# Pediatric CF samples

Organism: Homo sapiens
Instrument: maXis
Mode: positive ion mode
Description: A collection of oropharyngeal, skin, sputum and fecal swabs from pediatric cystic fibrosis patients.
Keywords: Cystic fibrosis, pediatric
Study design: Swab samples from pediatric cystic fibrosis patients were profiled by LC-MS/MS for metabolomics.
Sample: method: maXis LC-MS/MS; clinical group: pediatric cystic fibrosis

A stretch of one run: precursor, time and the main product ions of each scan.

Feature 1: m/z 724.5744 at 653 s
115.1095 (14), 117.0881 (18), 174.1517 (11), 191.1223 (10), 200.1029 (11), 203.1740 (9), 241.1819 (10), 250.2534 (10), 257.1018 (11), 262.2533 (14), 305.2154 (10), 309.2019 (11), 309.2737 (13), 323.2693 (10), 365.1291 (12), 407.2845 (16), 544.5082 (14), 721.5247 (14), 721.5634 (46), 722.5535 (31), 722.6312 (17), 724.5764 (100)

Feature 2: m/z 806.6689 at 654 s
159.1116 (9), 175.1483 (12), 244.1673 (9), 281.1722 (10), 307.2601 (100), 308.2481 (11), 309.2745 (13), 310.2664 (12), 313.1757 (9), 323.2621 (32), 352.3041 (9), 365.1351 (10), 497.3552 (12), 802.6137 (14), 802.9034 (10), 803.2260 (19), 803.5779 (30), 803.6420 (20), 803.8872 (15), 804.5380 (10), 804.5919 (10), 806.6682 (14)

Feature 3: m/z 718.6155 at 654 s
139.1029 (7), 141.1151 (8), 149.0540 (8), 153.0835 (8), 160.1134 (8), 169.1239 (7), 195.1333 (8), 203.1816 (9), 211.1293 (7), 233.1093 (8), 245.1302 (8), 249.1770 (7), 289.1049 (8), 307.2615 (100), 308.2648 (8), 323.2542 (30), 409.2155 (8), 431.2209 (9), 489.5822 (9), 539.4155 (8), 715.5245 (24), 716.5114 (11)

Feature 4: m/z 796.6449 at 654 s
109.0950 (12), 115.0711 (28), 159.1387 (11), 175.1266 (40), 175.1535 (17), 183.1023 (14), 227.1969 (100), 233.1716 (17), 291.2070 (14), 311.2955 (11), 356.3468 (10), 365.1323 (20), 389.2471 (16), 452.4181 (11), 460.2852 (10), 467.3056 (15), 483.3977 (14), 496.3302 (14), 564.3891 (11), 621.4341 (14), 737.4964 (24), 796.6500 (30)

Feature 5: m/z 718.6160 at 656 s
118.1320 (6), 168.1100 (7), 195.1251 (8), 233.1634 (6), 237.1459 (6), 290.1291 (7), 293.1704 (8), 295.1137 (7), 307.2599 (100), 308.2626 (24), 309.2738 (15), 321.2392 (6), 323.2562 (30), 390.2744 (7), 491.3322 (6), 715.4328 (8), 715.5034 (8), 715.5461 (8), 715.5793 (9), 716.3021 (10), 716.5100 (26), 716.6018 (9)

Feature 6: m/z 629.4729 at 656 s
105.0857 (10), 119.0872 (11), 152.0769 (9), 191.1758 (10), 203.1063 (9), 213.0733 (10), 261.1386 (14), 307.2645 (18), 317.1698 (35), 329.1704 (9), 345.2014 (100), 346.2065 (29), 347.2201 (19), 349.1916 (16), 387.2305 (10), 389.2542 (11), 411.3553 (9), 438.2814 (9), 447.2944 (12), 626.4606 (11), 627.4625 (31), 629.4713 (76)

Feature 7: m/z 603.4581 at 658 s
127.0421 (3), 223.0953 (3), 227.1458 (3), 277.1471 (3), 297.2448 (3), 317.1686 (39), 318.1752 (6), 318.2212 (3), 319.1840 (100), 319.2301 (3), 320.1894 (18), 321.1938 (6), 343.3467 (3), 364.9333 (3), 365.1313 (12), 411.3652 (6), 438.2860 (5), 546.4344 (3), 563.3795 (5), 601.4406 (19), 601.5341 (3), 603.4601 (58)

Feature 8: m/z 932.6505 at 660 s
117.0876 (27), 157.1170 (16), 159.1336 (22), 175.1311 (30), 186.1227 (22), 215.1439 (15), 244.1615 (18), 389.2515 (22), 447.3036 (15), 505.3339 (25), 563.3813 (23), 564.3779 (14), 621.4206 (20), 679.4743 (17), 737.4950 (23), 795.5435 (19), 929.1694 (44), 929.6675 (100), 930.1711 (52), 930.6448 (24), 931.1319 (20), 932.6504 (61)

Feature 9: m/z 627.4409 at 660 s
117.0878 (59), 157.1199 (34), 175.1321 (56), 197.1124 (21), 233.1729 (49), 273.1832 (24), 307.2610 (22), 313.1973 (21), 380.2420 (23), 389.2534 (40), 438.2760 (20), 447.2918 (100), 448.2869 (21), 467.3072 (19), 467.8138 (20), 503.3203 (27), 505.3348 (51), 563.3707 (38), 564.3872 (21), 621.4185 (68), 622.4115 (41), 625.4944 (19)

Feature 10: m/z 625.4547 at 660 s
117.0866 (100), 157.1173 (31), 175.1310 (41), 186.1193 (23), 215.1414 (20), 233.1765 (39), 291.2148 (30), 342.2131 (17), 389.2444 (39), 390.2474 (17), 438.2878 (20), 447.2918 (56), 487.3325 (19), 505.3345 (56), 506.3322 (18), 563.3731 (50), 619.4059 (20), 621.4133 (78), 622.4268 (33), 623.4609 (19), 623.5236 (20), 625.4537 (31)

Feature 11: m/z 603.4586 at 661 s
175.1470 (2), 199.1656 (4), 200.1496 (3), 261.1108 (3), 281.2384 (3), 316.2005 (4), 317.1700 (18), 319.1867 (100), 320.1906 (25), 321.1861 (3), 321.2285 (3), 345.2080 (3), 365.1351 (7), 366.1346 (3), 412.3629 (3), 444.3473 (3), 486.3129 (3), 584.8912 (3), 601.4334 (6), 601.4814 (4), 601.5346 (7), 603.4581 (41)

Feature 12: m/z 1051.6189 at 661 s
191.1788 (3), 318.1894 (3), 337.2818 (4), 357.2368 (3), 365.1237 (3), 411.2900 (3), 435.0211 (4), 453.0120 (3), 454.0352 (5), 566.1465 (3), 580.5305 (3), 639.2292 (6), 696.2922 (3), 815.6331 (3), 825.4253 (3), 883.7339 (3), 930.6475 (3), 956.5629 (5), 957.5984 (4), 1049.6039 (23), 1049.7666 (4), 1051.6130 (100)
